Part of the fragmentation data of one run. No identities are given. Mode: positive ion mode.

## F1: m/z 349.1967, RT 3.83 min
1. 99.079 51
2. 174.093 1000
3. 175.095 84
4. 176.088 62
5. 251.122 215
6. 349.193 209

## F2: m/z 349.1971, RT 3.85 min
1. 84.950 56
2. 99.080 67
3. 118.997 56
4. 120.059 109
5. 125.020 95
6. 127.021 59
7. 160.075 67
8. 174.093 1000
9. 179.059 53
10. 188.108 45
11. 199.168 50
12. 202.126 53
13. 217.060 53
14. 220.940 61
15. 238.204 31
16. 239.056 67
17. 249.099 53
18. 250.026 53
19. 251.120 64
20. 258.121 64
21. 263.118 59
22. 265.111 73
23. 274.074 53
24. 280.040 53
25. 280.888 56
26. 286.223 67
27. 296.090 87
28. 301.128 45
29. 302.108 67
30. 303.152 64
31. 304.111 50
32. 306.115 42
33. 317.121 81
34. 325.054 45
35. 347.110 53
36. 347.135 70

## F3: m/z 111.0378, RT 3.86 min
1. 77.996 84
2. 79.017 177
3. 87.003 104
4. 88.022 1000
5. 96.009 492
6. 97.008 90
7. 97.026 662
8. 100.005 74
9. 105.021 147

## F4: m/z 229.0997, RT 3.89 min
1. 83.975 50
2. 84.040 69
3. 118.937 72
4. 143.995 30
5. 162.007 75
6. 164.999 47
7. 177.841 33
8. 181.095 1000
9. 181.974 58
10. 183.114 94
11. 186.953 127
12. 187.003 53
13. 204.999 39
14. 205.018 69
15. 214.184 50
16. 214.958 55
17. 229.096 114

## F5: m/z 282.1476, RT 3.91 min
1. 85.100 80
2. 87.095 87
3. 90.971 111
4. 91.036 94
5. 103.052 45
6. 104.050 90
7. 107.083 125
8. 133.062 87
9. 160.045 76
10. 163.142 104
11. 164.976 111
12. 167.972 73
13. 168.054 87
14. 198.087 69
15. 203.030 90
16. 209.066 52
17. 232.069 76
18. 236.086 135
19. 237.059 108
20. 260.993 83
21. 269.035 80
22. 280.049 73
23. 280.184 52
24. 282.149 1000

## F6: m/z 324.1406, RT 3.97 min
1. 86.958 76
2. 123.078 85
3. 123.118 216
4. 124.121 91
5. 130.071 73
6. 132.977 64
7. 133.049 82
8. 142.024 168
9. 144.962 104
10. 155.029 1000
11. 156.028 64
12. 162.922 98
13. 188.019 67
14. 193.072 58
15. 194.066 94
16. 197.062 107
17. 210.043 67
18. 212.018 67
19. 227.081 64
20. 228.033 61
21. 229.033 61
22. 234.936 73
23. 239.041 91
24. 247.995 58
25. 266.149 79
26. 271.948 82
27. 277.084 134
28. 277.136 384
29. 278.141 159
30. 279.120 198
31. 282.147 159
32. 285.178 67
33. 288.087 58
34. 289.118 98
35. 318.162 73
36. 324.142 640

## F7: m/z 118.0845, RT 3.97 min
1. 92.433 110
2. 118.085 1000

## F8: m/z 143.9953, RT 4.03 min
1. 79.018 712
2. 84.957 488
3. 88.022 788
4. 91.024 288
5. 97.028 1000
6. 104.009 100
7. 109.037 206
8. 111.036 523
9. 122.015 188

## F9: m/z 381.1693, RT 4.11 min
1. 78.038 36
2. 84.956 37
3. 99.080 154
4. 107.987 46
5. 110.070 40
6. 112.111 39
7. 128.104 48
8. 142.123 89
9. 155.073 50
10. 158.099 93
11. 172.074 79
12. 174.092 411
13. 175.096 50
14. 176.108 122
15. 177.113 71
16. 181.026 75
17. 183.153 36
18. 192.924 43
19. 205.954 40
20. 206.067 754
21. 207.067 61
22. 207.086 55
23. 217.140 48
24. 250.196 39
25. 263.155 37
26. 282.931 47
27. 283.093 1000
28. 284.095 155
29. 285.099 75
30. 288.106 58
31. 300.036 39
32. 331.109 75
33. 339.988 37
34. 357.167 40
35. 369.199 43
36. 381.171 600

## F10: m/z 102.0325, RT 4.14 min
1. 79.016 662
2. 85.023 63
3. 88.022 1000
4. 96.983 94
5. 97.029 483

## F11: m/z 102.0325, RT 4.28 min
1. 79.017 199
2. 84.957 42
3. 88.022 1000
4. 97.004 72
5. 97.027 329

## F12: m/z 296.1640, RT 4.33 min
1. 95.058 55
2. 97.989 55
3. 102.967 37
4. 117.994 76
5. 127.075 68
6. 136.939 50
7. 155.110 97
8. 157.999 66
9. 158.923 29
10. 159.008 89
11. 167.909 53
12. 179.110 74
13. 185.912 61
14. 192.887 45
15. 206.012 97
16. 211.021 71
17. 217.070 95
18. 219.122 66
19. 226.948 58
20. 232.921 100
21. 234.045 50
22. 247.052 97
23. 249.004 50
24. 250.034 103
25. 250.935 260
26. 251.085 61
27. 254.039 68
28. 254.172 63
29. 256.076 32
30. 257.122 63
31. 268.946 47
32. 274.117 71
33. 296.164 1000

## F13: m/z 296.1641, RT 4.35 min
1. 84.044 93
2. 88.036 78
3. 90.986 75
4. 116.072 101
5. 135.115 67
6. 136.071 63
7. 151.007 149
8. 158.959 60
9. 162.000 97
10. 164.983 90
11. 172.953 71
12. 188.967 116
13. 189.093 97
14. 193.156 67
15. 197.122 108
16. 201.025 93
17. 211.033 67
18. 214.921 71
19. 223.137 104
20. 234.045 90
21. 235.042 67
22. 242.040 75
23. 250.935 45
24. 263.086 131
25. 267.123 127
26. 268.964 71
27. 270.166 86
28. 270.776 63
29. 271.251 41
30. 281.249 90
31. 287.131 82
32. 294.184 93
33. 296.165 1000

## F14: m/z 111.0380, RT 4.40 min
1. 77.996 252
2. 78.035 182
3. 79.015 126
4. 87.002 1000
5. 88.004 112
6. 88.023 495
7. 96.009 383
8. 97.027 467
9. 100.034 168
10. 105.015 112
11. 106.016 154

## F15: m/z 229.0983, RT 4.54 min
1. 84.042 109
2. 84.955 206
3. 102.970 81
4. 119.974 69
5. 125.069 153
6. 145.093 93
7. 145.958 44
8. 147.084 97
9. 155.978 81
10. 159.010 81
11. 163.037 65
12. 166.004 226
13. 176.125 85
14. 180.020 81
15. 181.095 1000
16. 182.091 109
17. 185.167 69
18. 186.989 117
19. 192.944 81
20. 195.037 101
21. 197.125 69
22. 206.099 81
23. 207.000 73
24. 211.136 73

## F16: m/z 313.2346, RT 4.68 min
1. 86.094 110
2. 117.995 40
3. 133.084 35
4. 151.004 37
5. 177.974 26
6. 195.956 35
7. 205.050 37
8. 210.915 33
9. 217.060 40
10. 229.041 45
11. 232.083 28
12. 236.942 19
13. 247.080 35
14. 250.938 31
15. 251.929 42
16. 263.029 30
17. 268.304 93
18. 270.978 66
19. 273.011 49
20. 286.723 23
21. 306.899 30
22. 311.117 30
23. 313.234 1000

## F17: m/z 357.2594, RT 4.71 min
1. 86.088 41
2. 90.975 154
3. 155.097 56
4. 164.914 45
5. 214.887 71
6. 220.938 58
7. 226.926 54
8. 229.073 28
9. 231.084 58
10. 251.132 49
11. 261.047 43
12. 263.119 47
13. 277.031 47
14. 289.157 26
15. 315.024 43
16. 317.093 39
17. 323.056 39
18. 323.184 43
19. 329.052 49
20. 329.203 41
21. 335.162 41
22. 357.261 1000

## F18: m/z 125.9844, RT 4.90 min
1. 84.959 1000
2. 97.077 97
3. 102.970 229
4. 115.032 114
5. 118.968 106

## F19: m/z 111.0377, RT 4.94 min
1. 78.999 87
2. 79.019 224
3. 87.003 513
4. 88.022 1000
5. 88.080 191
6. 96.007 321
7. 97.027 263
8. 98.016 94
9. 100.031 112

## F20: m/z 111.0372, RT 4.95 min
1. 74.973 85
2. 78.000 64
3. 79.015 180
4. 87.002 422
5. 88.023 1000
6. 89.022 80
7. 90.947 46
8. 96.009 80
9. 97.009 154
10. 97.026 743
11. 99.945 75
12. 106.012 265
13. 108.014 72
14. 109.035 93
15. 111.039 82

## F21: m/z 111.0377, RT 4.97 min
1. 79.015 55
2. 87.003 478
3. 87.956 70
4. 88.023 1000
5. 89.020 96
6. 96.010 94
7. 97.006 86
8. 97.027 231
9. 98.026 62
10. 109.025 62

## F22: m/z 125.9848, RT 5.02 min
1. 84.958 1000
2. 85.076 157
3. 101.022 233
4. 102.970 271
5. 111.024 81

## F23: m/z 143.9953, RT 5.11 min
1. 79.017 475
2. 84.958 210
3. 88.022 1000
4. 91.025 41
5. 97.002 43
6. 97.027 551
7. 100.031 261
8. 100.076 43
9. 102.056 61
10. 104.044 31
11. 111.037 321
12. 113.036 61
13. 120.041 89
14. 120.978 36
15. 121.965 70
16. 122.015 45
17. 132.911 26
18. 133.970 22
19. 138.986 38
20. 143.996 38

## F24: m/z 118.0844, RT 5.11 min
1. 74.929 186
2. 100.115 48
3. 118.085 1000

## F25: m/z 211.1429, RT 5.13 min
1. 84.958 62
2. 86.094 287
3. 98.058 51
4. 102.968 30
5. 114.087 24
6. 116.973 29
7. 123.086 23
8. 125.022 27
9. 125.985 65
10. 127.990 29
11. 138.123 47
12. 139.141 43
13. 140.950 34
14. 143.997 49
15. 146.982 40
16. 147.986 27
17. 149.941 27
18. 154.071 28
19. 155.146 23
20. 159.050 25
21. 161.998 40
22. 165.085 31
23. 166.125 30
24. 176.976 28
25. 180.018 23
26. 183.147 95
27. 191.056 31
28. 211.145 1000

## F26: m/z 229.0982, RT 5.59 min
1. 82.943 79
2. 102.967 76
3. 117.957 65
4. 119.969 55
5. 141.000 93
6. 141.114 107
7. 145.956 135
8. 146.968 83
9. 147.954 97
10. 153.102 117
11. 158.969 86
12. 158.999 238
13. 159.088 62
14. 161.987 76
15. 163.965 152
16. 175.078 114
17. 177.026 138
18. 181.071 172
19. 181.096 1000
20. 182.095 55
21. 183.116 103
22. 184.084 86
23. 186.962 86
24. 187.006 76
25. 195.018 83
26. 202.089 114
27. 205.000 48
28. 205.038 103
29. 229.097 427

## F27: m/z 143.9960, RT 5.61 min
1. 79.018 670
2. 88.021 1000
3. 90.019 187
4. 97.026 185
5. 100.033 66
6. 102.039 132
7. 104.044 68
8. 109.036 66
9. 111.036 144
10. 121.966 43
11. 122.014 50

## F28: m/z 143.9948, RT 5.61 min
1. 79.017 265
2. 84.958 260
3. 85.033 56
4. 85.960 64
5. 88.022 1000
6. 89.025 59
7. 97.010 70
8. 97.027 367
9. 98.029 96
10. 101.029 51
11. 101.950 64
12. 102.027 72
13. 111.040 319
14. 118.058 94
15. 120.002 80
16. 120.144 43
17. 120.981 51
18. 125.053 54
19. 125.982 40
20. 142.066 56

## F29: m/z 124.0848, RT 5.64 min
1. 83.061 56
2. 84.956 98
3. 88.023 252
4. 89.015 60
5. 90.022 175
6. 97.029 162
7. 99.025 150
8. 100.031 406
9. 107.060 94
10. 118.034 103
11. 124.084 1000

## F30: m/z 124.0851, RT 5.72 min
1. 80.018 110
2. 83.060 103
3. 88.022 416
4. 90.018 93
5. 124.085 1000

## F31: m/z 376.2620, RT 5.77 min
1. 82.945 129
2. 86.059 1000
3. 91.047 105
4. 115.052 97
5. 117.067 101
6. 119.081 73
7. 120.092 77
8. 126.098 89
9. 145.104 581
10. 146.103 190
11. 159.114 371
12. 160.117 101
13. 167.079 93
14. 211.140 81
15. 230.159 97
16. 231.161 105
17. 241.918 165
18. 245.844 101
19. 246.139 101
20. 270.188 81
21. 280.896 194
22. 285.073 105
23. 285.928 145
24. 311.002 89
25. 313.101 157
26. 317.102 125
27. 317.816 113
28. 326.090 113
29. 333.126 93
30. 336.994 101
31. 338.083 97
32. 342.005 77
33. 349.943 145
34. 352.015 85
35. 374.220 97
36. 376.263 629

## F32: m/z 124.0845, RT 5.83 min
1. 79.015 300
2. 80.051 100
3. 83.058 160
4. 84.074 125
5. 88.022 345
6. 97.026 150
7. 99.025 200
8. 102.965 90
9. 124.084 1000

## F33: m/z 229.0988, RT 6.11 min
1. 90.949 79
2. 115.995 109
3. 118.966 71
4. 125.076 102
5. 132.975 90
6. 135.969 90
7. 145.000 90
8. 161.070 64
9. 163.963 177
10. 165.133 64
11. 165.961 75
12. 165.989 102
13. 167.151 60
14. 177.007 71
15. 178.991 117
16. 180.014 162
17. 181.094 1000
18. 181.954 154
19. 182.100 128
20. 186.989 117
21. 187.004 169
22. 195.029 49
23. 205.014 109
24. 206.016 94
25. 211.116 79
26. 229.099 297

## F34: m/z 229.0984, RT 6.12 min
1. 83.974 84
2. 84.080 84
3. 84.959 167
4. 116.001 84
5. 117.947 91
6. 120.977 65
7. 125.064 65
8. 128.948 105
9. 134.011 91
10. 146.960 127
11. 150.959 105
12. 153.070 91
13. 158.997 69
14. 160.880 84
15. 162.015 91
16. 163.013 87
17. 164.948 69
18. 166.084 142
19. 168.936 73
20. 169.825 47
21. 171.056 95
22. 179.009 91
23. 180.015 95
24. 181.096 1000
25. 181.975 55
26. 182.081 91
27. 182.101 84
28. 186.997 95
29. 189.005 87
30. 195.027 95
31. 204.940 80
32. 204.963 102
33. 205.012 58
34. 212.110 69
35. 229.102 73

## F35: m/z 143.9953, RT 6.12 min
1. 79.017 277
2. 84.960 100
3. 88.022 1000
4. 88.079 146
5. 97.026 536
6. 100.032 477
7. 108.988 73
8. 109.037 141
9. 111.036 400

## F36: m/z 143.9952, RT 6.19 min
1. 79.016 304
2. 84.959 600
3. 88.022 936
4. 91.026 232
5. 97.026 1000
6. 98.056 200
7. 100.035 184
8. 100.102 208
9. 101.944 224
10. 109.034 224
11. 111.034 104
12. 120.035 200

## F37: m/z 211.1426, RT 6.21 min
1. 80.949 75
2. 84.960 123
3. 86.095 289
4. 87.097 75
5. 98.059 66
6. 100.074 50
7. 114.092 61
8. 127.082 77
9. 138.125 43
10. 143.996 177
11. 153.053 59
12. 154.072 100
13. 162.013 43
14. 166.071 80
15. 168.147 50
16. 168.996 52
17. 169.053 64
18. 169.974 70
19. 172.119 64
20. 178.054 77
21. 180.078 107
22. 183.148 70
23. 185.168 34
24. 187.074 86
25. 187.959 36
26. 206.029 55
27. 207.227 57
28. 211.140 1000

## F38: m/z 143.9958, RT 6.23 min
1. 79.017 616
2. 84.958 122
3. 88.022 1000
4. 97.026 147
5. 98.056 57
6. 99.936 57
7. 100.031 122
8. 100.110 163
9. 101.068 69
10. 104.044 106
11. 111.041 233
12. 121.962 57

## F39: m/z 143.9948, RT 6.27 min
1. 79.017 295
2. 84.958 117
3. 85.037 208
4. 88.022 1000
5. 91.025 121
6. 97.026 802
7. 100.035 121
8. 100.106 60
9. 102.036 235
10. 102.973 84
11. 103.057 107
12. 104.010 74
13. 111.037 443
14. 120.044 111
15. 133.974 77
16. 143.994 114

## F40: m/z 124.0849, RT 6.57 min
1. 83.060 114
2. 89.020 94
3. 97.025 133
4. 100.028 149
5. 109.036 86
6. 124.085 1000

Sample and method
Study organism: Homo sapiens
Instrument: maXis
Setting: anaerobic
Medium: tryptic soy broth
Material: culture supernatant
Method: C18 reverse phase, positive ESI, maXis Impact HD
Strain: Megasphaera sp. DNF00912
Extract: SPE, 100% methanol elution
Study: HMP cultures full set
Keywords: bacteria, cultures, gut
